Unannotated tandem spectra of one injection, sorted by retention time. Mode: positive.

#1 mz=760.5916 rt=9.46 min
184.0727 / 47, 680.6169 / 3, 709.5585 / 4, 750.5615 / 5, 750.6758 / 5, 758.5699 / 98, 758.7289 / 2, 760.5858 / 100

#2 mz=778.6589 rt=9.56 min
271.0469 / 12, 491.3396 / 32, 579.5309 / 13, 617.1775 / 17, 623.5026 / 49, 679.5662 / 69, 735.6280 / 32, 743.6210 / 97, 761.6359 / 30, 778.6617 / 100

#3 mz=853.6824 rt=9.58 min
59.0620 / 9, 543.4409 / 10, 545.4608 / 3, 597.4865 / 3, 599.5003 / 20, 601.5280 / 3, 817.6125 / 28, 823.6776 / 7, 840.7040 / 100, 853.6838 / 86

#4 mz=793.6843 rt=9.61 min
59.0619 / 15, 184.0731 / 9, 760.5835 / 85, 760.7162 / 4, 793.6818 / 100

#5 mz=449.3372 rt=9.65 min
59.0618 / 32, 301.1399 / 6, 413.2654 / 100, 449.3394 / 19

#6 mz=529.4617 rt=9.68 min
149.0242 / 20, 219.1723 / 16, 233.1834 / 7, 235.1688 / 13, 279.1617 / 8, 383.3306 / 62, 391.2849 / 23, 436.3429 / 22, 487.4552 / 11, 529.4641 / 100

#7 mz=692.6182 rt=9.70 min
203.1052 / 27, 241.0860 / 49, 297.1502 / 44, 353.2115 / 35, 473.4013 / 31, 529.4667 / 88, 619.1863 / 32, 623.5073 / 100, 632.1645 / 36, 640.6241 / 32

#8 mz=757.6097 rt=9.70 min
241.0870 / 11, 297.1488 / 8, 353.2145 / 8, 567.4387 / 13, 581.5443 / 12, 623.5055 / 28, 679.5705 / 7, 696.5966 / 14, 701.5544 / 6, 757.6129 / 100

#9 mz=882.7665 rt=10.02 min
263.2372 / 3, 337.2729 / 2, 571.4705 / 4, 573.4875 / 100, 575.5031 / 3, 599.5036 / 67, 601.5175 / 4, 853.7255 / 11, 870.7534 / 8, 882.7537 / 23

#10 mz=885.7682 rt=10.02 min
59.0620 / 11, 561.4869 / 8, 573.4858 / 26, 585.4832 / 6, 587.4969 / 6, 599.4998 / 20, 853.7252 / 5, 865.7221 / 6, 882.7508 / 38, 885.7636 / 100

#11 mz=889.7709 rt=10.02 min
573.4873 / 11, 577.5191 / 16, 578.5220 / 27, 599.5035 / 8, 865.7238 / 3, 872.7454 / 5, 882.7501 / 15, 885.6696 / 23, 885.7597 / 100, 889.7718 / 52

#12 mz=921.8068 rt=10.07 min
337.2735 / 9, 573.4866 / 13, 574.4908 / 20, 599.5029 / 73, 600.5072 / 100, 602.5215 / 8, 623.5036 / 23, 624.5074 / 49, 626.5212 / 9, 904.7469 / 53

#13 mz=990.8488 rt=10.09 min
88.1124 / 14, 601.5148 / 1, 679.5668 / 2, 925.7188 / 1, 937.7416 / 1, 940.8267 / 6, 954.7564 / 14, 954.8428 / 12, 973.7889 / 1, 990.8467 / 100

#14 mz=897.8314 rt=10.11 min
263.2366 / 4, 597.4862 / 11, 598.4901 / 21, 599.5002 / 70, 600.5034 / 100, 601.5180 / 17, 602.5192 / 28, 862.7354 / 8, 880.7430 / 83, 894.8931 / 5

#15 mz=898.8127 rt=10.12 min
597.4860 / 3, 598.4899 / 11, 599.5001 / 42, 600.5056 / 100, 601.5091 / 96, 602.5209 / 16, 603.5240 / 15, 863.7363 / 5, 880.7444 / 4, 881.7493 / 68

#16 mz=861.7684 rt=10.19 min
59.0620 / 5, 263.2368 / 4, 547.4714 / 52, 549.4868 / 92, 573.4874 / 75, 575.5029 / 100, 601.5181 / 43, 829.7306 / 5, 846.7548 / 3, 861.7622 / 52

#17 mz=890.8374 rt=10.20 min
88.1123 / 18, 263.2359 / 3, 573.4868 / 78, 575.5021 / 100, 577.5170 / 6, 599.5016 / 18, 601.5173 / 85, 603.5327 / 3, 855.7413 / 10, 872.7698 / 10

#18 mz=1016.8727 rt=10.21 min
88.1126 / 16, 601.5143 / 1, 625.5146 / 1, 902.7352 / 4, 927.6945 / 7, 977.7587 / 27, 987.7198 / 5, 987.8110 / 48, 999.7997 / 1, 1016.8613 / 100

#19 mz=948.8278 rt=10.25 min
573.4863 / 22, 575.5009 / 19, 599.5028 / 55, 601.5175 / 76, 623.5022 / 30, 625.5181 / 42, 627.5331 / 77, 649.5168 / 28, 651.5346 / 100, 931.7737 / 100

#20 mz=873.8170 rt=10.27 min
573.4874 / 22, 574.4907 / 39, 575.5007 / 80, 576.5038 / 100, 578.5204 / 13, 599.5021 / 54, 600.5050 / 86, 601.5190 / 19, 602.5206 / 37, 856.7451 / 81

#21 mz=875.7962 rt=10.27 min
574.4903 / 14, 575.5016 / 47, 576.5053 / 100, 577.5105 / 68, 578.5138 / 53, 599.5032 / 20, 600.5068 / 51, 601.5121 / 41, 602.5164 / 46, 858.7546 / 43

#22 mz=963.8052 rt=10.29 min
59.0620 / 9, 655.5015 / 2, 878.7296 / 2, 903.7463 / 2, 919.7119 / 2, 939.7678 / 5, 942.8498 / 30, 956.7738 / 17, 956.8618 / 39, 963.8126 / 100

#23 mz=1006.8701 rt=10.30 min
102.1277 / 17, 963.8151 / 6, 992.8625 / 100, 1006.8752 / 59

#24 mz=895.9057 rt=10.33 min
537.4887 / 49, 549.4870 / 11, 551.5027 / 91, 561.4882 / 46, 563.5088 / 9, 575.5048 / 57, 577.5178 / 10, 623.5024 / 47, 834.7544 / 100, 879.7432 / 15

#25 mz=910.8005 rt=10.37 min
563.5029 / 13, 589.5188 / 20, 603.5339 / 4, 611.5010 / 4, 613.5178 / 4, 623.5012 / 5, 625.5157 / 3, 893.7581 / 7, 903.7410 / 100

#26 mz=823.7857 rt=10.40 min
523.4720 / 28, 524.4755 / 36, 549.4879 / 64, 550.4916 / 100, 551.5031 / 20, 552.5066 / 30, 577.5190 / 25, 578.5223 / 43, 806.7299 / 2

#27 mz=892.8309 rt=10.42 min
88.1126 / 8, 575.5044 / 4, 587.5043 / 14, 589.5179 / 51, 599.5025 / 24, 601.5194 / 12, 868.8407 / 6, 869.7585 / 15, 886.7829 / 100, 892.8260 / 46

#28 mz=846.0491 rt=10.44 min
161.1323 / 5, 203.1790 / 3, 243.2091 / 3, 257.2323 / 3, 287.2748 / 2, 311.2890 / 3, 367.3372 / 20, 369.3503 / 100, 688.5240 / 5, 688.6071 / 20

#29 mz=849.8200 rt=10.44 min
549.4882 / 10, 550.4914 / 19, 551.5034 / 28, 552.5065 / 50, 575.5029 / 56, 576.5056 / 100, 577.5173 / 9, 578.5219 / 19, 604.5377 / 4, 832.7468 / 3

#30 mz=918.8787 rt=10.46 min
612.8865 / 9, 613.8907 / 100, 614.8951 / 77, 615.9010 / 6, 913.3187 / 4

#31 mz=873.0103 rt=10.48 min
551.5023 / 3, 573.4911 / 4, 575.4990 / 12, 577.5129 / 2, 599.5002 / 11, 601.5177 / 3, 612.8837 / 100, 855.7443 / 6

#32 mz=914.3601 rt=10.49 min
599.5015 / 14, 601.5157 / 63, 603.5316 / 51, 608.8589 / 9, 609.8671 / 84, 610.8742 / 100, 611.8803 / 75, 612.8853 / 39, 613.8909 / 14, 883.7684 / 5

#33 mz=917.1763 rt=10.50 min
611.8790 / 18, 612.8843 / 100, 613.8909 / 64, 614.8954 / 6

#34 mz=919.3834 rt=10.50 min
612.8848 / 18, 613.8906 / 80, 614.8940 / 100, 615.9004 / 9, 917.3433 / 2

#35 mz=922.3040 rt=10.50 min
612.8848 / 5, 613.8914 / 53, 614.8949 / 100, 615.8951 / 10, 616.9009 / 3, 919.3574 / 17, 922.3027 / 79

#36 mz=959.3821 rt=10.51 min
59.0620 / 7, 102.1276 / 8, 613.8910 / 3, 614.8922 / 5, 615.8976 / 2, 919.3525 / 2, 922.3000 / 47, 922.3835 / 2, 922.7415 / 8, 959.3793 / 100

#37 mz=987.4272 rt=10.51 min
88.1126 / 20, 102.1277 / 1, 905.7532 / 5, 922.2975 / 7, 958.7822 / 10, 958.8707 / 9, 959.3771 / 24, 959.7921 / 4, 959.8726 / 4, 987.4240 / 100

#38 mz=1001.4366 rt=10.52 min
102.1281 / 21, 625.5232 / 12, 651.5322 / 7, 653.5497 / 33, 655.5641 / 5, 679.5639 / 10, 701.5520 / 6, 983.8010 / 11, 987.4228 / 31, 1001.4358 / 100

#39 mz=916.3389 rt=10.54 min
610.8721 / 4, 611.8802 / 39, 612.8870 / 35, 613.8920 / 12, 614.8950 / 1, 905.7558 / 22, 916.3416 / 100

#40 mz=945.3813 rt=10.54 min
88.1120 / 6, 610.8718 / 9, 611.8784 / 93, 612.8860 / 86, 613.8912 / 32, 614.8918 / 3, 916.3410 / 100, 916.8250 / 3, 945.3760 / 54

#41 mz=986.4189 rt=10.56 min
88.1123 / 9, 102.1281 / 5, 970.7812 / 4, 970.8842 / 34, 984.7278 / 5, 984.8008 / 97, 984.8939 / 100, 986.4208 / 61

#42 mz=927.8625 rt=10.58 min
577.5189 / 39, 578.5225 / 59, 603.5348 / 49, 604.5381 / 86, 627.5348 / 49, 628.5380 / 100, 630.5538 / 27, 653.5497 / 22, 654.5533 / 58, 910.7937 / 99

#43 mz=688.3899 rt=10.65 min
257.2276 / 2, 305.2493 / 3, 369.3517 / 23, 370.3530 / 15, 385.3100 / 4, 397.3140 / 3, 465.3691 / 4, 561.4602 / 3, 673.5903 / 100

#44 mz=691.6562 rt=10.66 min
135.1161 / 3, 147.1161 / 4, 161.1317 / 5, 175.1471 / 3, 233.2253 / 2, 243.2100 / 3, 259.2413 / 2, 369.3502 / 99, 370.3541 / 100, 674.5946 / 4

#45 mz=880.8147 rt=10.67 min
578.5181 / 7, 579.5228 / 17, 580.5275 / 23, 581.5314 / 12, 604.5358 / 3, 605.5381 / 9, 606.5420 / 14, 607.5451 / 9, 695.5717 / 40, 880.8133 / 100

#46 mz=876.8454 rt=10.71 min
265.2522 / 2, 575.5035 / 37, 577.5173 / 100, 579.5336 / 30, 603.5331 / 86, 605.5483 / 3, 859.7744 / 5, 873.9899 / 3

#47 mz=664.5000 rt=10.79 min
147.1154 / 3, 161.1318 / 4, 215.1791 / 3, 243.2097 / 3, 369.3517 / 3, 383.3300 / 17, 383.3656 / 100, 577.4311 / 3, 608.3901 / 3, 647.5449 / 3

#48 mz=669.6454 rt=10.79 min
161.1310 / 3, 162.1345 / 2, 369.3506 / 24, 370.3545 / 79, 371.3574 / 100, 372.3610 / 42, 383.3645 / 3

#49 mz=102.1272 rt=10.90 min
57.0731 / 1, 58.0669 / 2, 60.0470 / 37, 60.0833 / 24, 74.0962 / 1, 102.1294 / 100

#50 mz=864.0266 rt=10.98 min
563.5377 / 51, 564.5415 / 100, 565.5527 / 13, 566.5558 / 22, 589.5532 / 15, 590.5579 / 37, 592.5729 / 10, 604.5348 / 11, 846.7961 / 20, 855.7963 / 27

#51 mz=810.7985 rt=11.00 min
184.0718 / 14, 369.3508 / 50, 397.3813 / 7, 537.5247 / 100, 551.5037 / 10, 565.5549 / 16, 668.6327 / 7, 750.5807 / 13, 793.7671 / 13, 810.7895 / 35

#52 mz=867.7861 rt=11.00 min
537.5236 / 2, 579.5348 / 54, 580.5376 / 100, 810.5989 / 2

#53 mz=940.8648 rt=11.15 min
594.5885 / 8, 603.5344 / 15, 631.5644 / 10, 633.5806 / 21, 635.5953 / 10, 641.5854 / 8, 643.6004 / 53, 923.8409 / 26, 932.8616 / 42, 940.8604 / 100

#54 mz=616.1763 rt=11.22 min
478.3896 / 17, 498.1476 / 2, 557.1622 / 12, 614.1912 / 1, 616.1753 / 100

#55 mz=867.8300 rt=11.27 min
565.5524 / 27, 567.5621 / 4, 577.5195 / 5, 579.5349 / 34, 580.5383 / 70, 591.5692 / 25, 593.5826 / 8, 594.5814 / 3, 864.8356 / 13, 867.8218 / 100

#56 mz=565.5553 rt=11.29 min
71.0949 / 3, 149.0219 / 21, 165.0935 / 5, 279.1570 / 5, 391.2929 / 18, 397.3805 / 23, 429.3723 / 52, 436.3406 / 18, 436.3853 / 16, 565.5494 / 100

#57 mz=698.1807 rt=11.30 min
521.1395 / 8, 558.1614 / 18, 565.5584 / 7, 591.5700 / 31, 594.1625 / 7, 617.1824 / 40, 617.5834 / 100, 618.1801 / 8, 656.1658 / 74, 698.1786 / 33

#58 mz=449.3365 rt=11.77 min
59.0620 / 100, 150.0273 / 2, 276.9328 / 2

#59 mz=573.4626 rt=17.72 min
59.0621 / 39, 355.2844 / 1, 383.3134 / 2, 384.3116 / 1, 412.3492 / 1, 415.2695 / 2, 513.0890 / 2, 573.4648 / 100

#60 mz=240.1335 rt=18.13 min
85.0398 / 25, 127.0857 / 86, 149.0222 / 5, 155.1163 / 3, 176.0213 / 4, 195.1230 / 4, 198.0898 / 12, 198.1225 / 6, 198.9883 / 6, 240.1344 / 100

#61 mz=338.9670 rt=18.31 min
98.9755 / 9, 177.0058 / 19, 195.0170 / 49, 237.0271 / 29, 237.0642 / 8, 256.9634 / 8, 274.9748 / 28, 292.9849 / 100, 335.0338 / 9, 338.9669 / 47

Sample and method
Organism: Mus musculus
Study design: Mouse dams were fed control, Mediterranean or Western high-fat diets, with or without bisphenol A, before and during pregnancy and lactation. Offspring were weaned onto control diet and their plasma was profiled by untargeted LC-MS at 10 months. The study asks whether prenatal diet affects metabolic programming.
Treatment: maternal Mediterranean diet plus BPA
Material: plasma
Time: 10 months
Study: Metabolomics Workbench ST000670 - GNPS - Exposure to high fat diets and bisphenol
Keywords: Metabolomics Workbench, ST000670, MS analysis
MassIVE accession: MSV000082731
